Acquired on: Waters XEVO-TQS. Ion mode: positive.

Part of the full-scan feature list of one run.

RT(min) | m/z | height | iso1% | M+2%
3.60 | 202.396 | 6.2e7 | - | -
3.60 | 716.229 | 5.9e7 | - | -
3.66 | 733.255 | 6.1e7 | - | -
3.75 | 714.565 | 1.3e8 | - | -
3.75 | 487.475 | 4.1e7 | - | -
3.77 | 714.885 | 1.3e8 | - | -
3.77 | 714.757 | 1.3e8 | - | -
3.77 | 714.629 | 1.3e8 | - | -
3.82 | 831.247 | 3.7e7 | - | -
3.84 | 714.821 | 1.3e8 | - | -
3.84 | 760.265 | 3.5e7 | - | -
3.88 | 694.276 | 4.0e7 | - | -
3.88 | 750.856 | 3.5e7 | - | -
3.90 | 750.600 | 3.6e7 | - | -
3.90 | 736.711 | 3.5e7 | - | -
3.92 | 736.903 | 3.7e7 | - | -
3.92 | 694.340 | 3.6e7 | - | -
3.94 | 750.792 | 3.8e7 | - | -
3.96 | 327.142 | 3.4e7 | - | -
3.96 | 834.063 | 3.3e7 | - | -
3.98 | 750.664 | 3.8e7 | - | -
4.09 | 709.061 | 3.3e7 | - | -
4.19 | 609.213 | 3.6e7 | - | -
4.21 | 487.539 | 3.2e7 | - | -
4.26 | 147.800 | 9.7e7 | - | -
4.26 | 147.864 | 9.6e7 | - | -
4.26 | 148.056 | 9.4e7 | - | -
4.26 | 147.992 | 9.2e7 | - | -
4.26 | 148.184 | 9.1e7 | - | -
4.26 | 148.120 | 9.1e7 | - | -
4.26 | 147.672 | 8.7e7 | - | -
4.26 | 147.928 | 8.7e7 | - | -
4.26 | 147.736 | 8.6e7 | - | -
4.26 | 147.608 | 7.9e7 | - | -
4.26 | 148.248 | 7.6e7 | - | -
4.26 | 147.544 | 6.3e7 | - | -
4.26 | 148.312 | 5.4e7 | - | -
4.26 | 147.480 | 5.2e7 | - | -
4.28 | 362.537 | 3.2e7 | - | -
4.34 | 686.403 | 3.0e7 | - | -
4.36 | 733.959 | 3.5e7 | - | -
4.45 | 239.967 | 3.5e7 | - | -
4.47 | 513.589 | 4.0e7 | - | -
4.49 | 734.023 | 3.2e7 | - | -
4.55 | 757.193 | 3.5e7 | - | -
4.57 | 686.467 | 2.8e7 | - | -
4.61 | 239.839 | 3.2e7 | - | -
4.64 | 834.127 | 2.9e7 | - | -
4.66 | 239.967 | 3.3e7 | - | -
4.72 | 239.903 | 3.5e7 | - | -
4.72 | 831.247 | 3.3e7 | - | -
4.74 | 760.329 | 3.0e7 | - | -
4.74 | 834.063 | 2.9e7 | - | -
4.74 | 535.799 | 2.9e7 | - | -
4.76 | 535.927 | 3.1e7 | - | -
4.76 | 535.991 | 3.1e7 | - | -
4.81 | 104.084 | 1.3e8 | - | -
4.81 | 104.020 | 1.3e8 | - | -
4.81 | 103.956 | 1.3e8 | - | -
4.81 | 103.892 | 1.3e8 | - | -
4.81 | 103.828 | 1.3e8 | - | -
4.81 | 104.148 | 1.3e8 | - | -
4.81 | 515.701 | 3.2e7 | - | -
4.83 | 104.212 | 1.3e8 | - | -
4.83 | 103.764 | 1.3e8 | - | -
4.83 | 103.700 | 1.3e8 | - | -
4.83 | 103.636 | 1.3e8 | - | -
4.83 | 240.287 | 3.2e7 | - | -
4.85 | 104.276 | 1.3e8 | - | -
4.85 | 103.572 | 1.3e8 | - | -
4.85 | 104.340 | 1.3e8 | - | -
4.85 | 103.508 | 1.0e8 | - | -
4.85 | 104.404 | 7.3e7 | - | -
4.87 | 612.221 | 3.0e7 | - | -
4.89 | 686.403 | 3.0e7 | - | -
4.91 | 757.193 | 3.2e7 | - | -
5.10 | 714.629 | 3.2e7 | - | -
5.12 | 612.221 | 3.0e7 | - | -
5.14 | 714.885 | 3.1e7 | - | -
5.14 | 694.340 | 2.7e7 | - | -
5.23 | 686.531 | 3.1e7 | - | -
5.25 | 714.565 | 2.8e7 | - | -
5.29 | 686.659 | 2.8e7 | - | -
5.31 | 733.959 | 3.3e7 | - | -
5.31 | 535.671 | 3.1e7 | - | -
5.33 | 239.903 | 3.2e7 | - | -
5.35 | 686.467 | 2.9e7 | - | -
5.37 | 240.351 | 2.8e7 | - | -
5.44 | 535.927 | 2.7e7 | - | -
5.48 | 714.757 | 3.1e7 | - | -
5.52 | 694.340 | 3.0e7 | - | -
5.54 | 757.193 | 3.2e7 | - | -
5.56 | 239.839 | 3.0e7 | - | -
5.61 | 612.285 | 2.8e7 | - | -
5.63 | 760.393 | 2.8e7 | - | -
5.63 | 834.191 | 2.7e7 | - | -
5.67 | 686.467 | 3.2e7 | - | -
5.73 | 714.565 | 3.0e7 | - | -
5.77 | 609.213 | 3.6e7 | - | -
5.80 | 734.023 | 3.0e7 | - | -
5.82 | 686.403 | 3.1e7 | - | -
5.82 | 535.863 | 3.1e7 | - | -
5.86 | 686.595 | 2.9e7 | - | -
5.88 | 535.735 | 2.9e7 | - | -
5.90 | 714.629 | 3.0e7 | - | -
5.94 | 686.531 | 2.9e7 | - | -
5.94 | 515.701 | 2.9e7 | - | -
5.94 | 535.671 | 2.8e7 | - | -
5.98 | 709.061 | 3.1e7 | - | -
5.98 | 714.565 | 2.9e7 | - | -
6.00 | 714.693 | 3.1e7 | - | -
6.01 | 535.799 | 3.2e7 | - | -
6.01 | 535.607 | 2.7e7 | - | -
6.03 | 834.127 | 3.2e7 | - | -
6.03 | 240.351 | 2.9e7 | - | -
6.07 | 686.467 | 2.8e7 | - | -
6.09 | 831.247 | 3.3e7 | - | -
6.13 | 515.701 | 3.4e7 | - | -
6.17 | 239.839 | 2.8e7 | - | -
6.17 | 714.821 | 2.8e7 | - | -
6.19 | 513.589 | 4.4e7 | - | -
6.20 | 686.787 | 2.9e7 | - | -
6.22 | 240.351 | 3.1e7 | - | -
6.22 | 760.393 | 2.6e7 | - | -
6.30 | 714.757 | 2.9e7 | - | -
6.32 | 326.310 | 3.3e7 | - | -
6.32 | 714.501 | 2.9e7 | - | -
6.38 | 686.595 | 2.7e7 | - | -
6.41 | 734.023 | 3.1e7 | - | -
6.43 | 714.885 | 2.8e7 | - | -
6.47 | 535.735 | 2.8e7 | - | -
6.55 | 612.221 | 3.3e7 | - | -
6.55 | 535.927 | 2.8e7 | - | -
6.57 | 327.142 | 3.5e7 | - | -
6.57 | 709.061 | 3.5e7 | - | -
6.60 | 686.467 | 3.0e7 | - | -
6.62 | 733.959 | 3.5e7 | - | -
6.72 | 515.701 | 3.5e7 | - | -
6.74 | 326.310 | 2.8e7 | - | -
6.81 | 714.437 | 2.9e7 | - | -
6.81 | 834.191 | 2.8e7 | - | -
6.83 | 834.063 | 3.1e7 | - | -
6.83 | 686.659 | 2.9e7 | - | -
6.85 | 239.839 | 3.2e7 | - | -
6.87 | 714.949 | 2.8e7 | - | -
6.89 | 760.329 | 3.1e7 | - | -
6.89 | 239.775 | 2.9e7 | - | -
6.91 | 686.467 | 2.8e7 | - | -
6.93 | 714.757 | 2.9e7 | - | -
6.95 | 513.589 | 3.8e7 | - | -
6.97 | 487.539 | 3.4e7 | - | -
6.97 | 535.799 | 2.9e7 | - | -
7.00 | 459.633 | 2.9e7 | - | -
7.08 | 709.061 | 3.2e7 | - | -
7.12 | 125.910 | 7.3e7 | - | -
7.12 | 126.038 | 7.0e7 | - | -
7.12 | 125.846 | 6.7e7 | - | -
7.12 | 126.166 | 5.9e7 | - | -
7.12 | 125.462 | 5.1e7 | - | -
7.14 | 125.974 | 7.3e7 | - | -
7.14 | 125.718 | 6.9e7 | - | -
7.14 | 125.782 | 6.6e7 | - | -
7.14 | 126.102 | 6.4e7 | - | -
7.14 | 125.590 | 5.9e7 | - | -
7.14 | 125.526 | 5.9e7 | - | -
7.14 | 126.230 | 3.7e7 | - | -
7.18 | 125.654 | 6.3e7 | - | -
7.18 | 239.903 | 3.3e7 | - | -
7.19 | 125.398 | 3.6e7 | - | -
7.19 | 240.351 | 3.0e7 | - | -
7.23 | 326.310 | 3.0e7 | - | -
7.25 | 535.799 | 3.2e7 | - | -
7.37 | 760.393 | 3.0e7 | - | -
7.39 | 686.403 | 3.3e7 | - | -
7.42 | 327.206 | 2.9e7 | - | -
7.44 | 757.193 | 3.1e7 | - | -
7.44 | 535.735 | 3.0e7 | - | -
7.61 | 694.340 | 3.0e7 | - | -
7.61 | 535.863 | 3.0e7 | - | -
7.65 | 515.701 | 3.1e7 | - | -
7.65 | 535.607 | 2.7e7 | - | -
7.67 | 686.531 | 2.9e7 | - | -
7.67 | 239.839 | 2.8e7 | - | -
7.69 | 535.991 | 3.0e7 | - | -
7.77 | 459.633 | 3.0e7 | - | -
7.78 | 686.659 | 2.8e7 | - | -
7.78 | 714.885 | 2.7e7 | - | -
7.82 | 686.595 | 2.8e7 | - | -
7.86 | 240.351 | 3.1e7 | - | -
7.86 | 535.799 | 2.8e7 | - | -
7.90 | 686.467 | 2.8e7 | - | -
7.92 | 513.589 | 4.1e7 | - | -
7.99 | 535.863 | 2.9e7 | - | -
8.03 | 535.671 | 2.9e7 | - | -
8.03 | 686.659 | 2.8e7 | - | -
8.05 | 535.735 | 3.0e7 | - | -
8.05 | 239.775 | 2.9e7 | - | -
8.13 | 760.393 | 2.9e7 | - | -
8.28 | 240.351 | 3.0e7 | - | -
8.28 | 714.565 | 2.6e7 | - | -
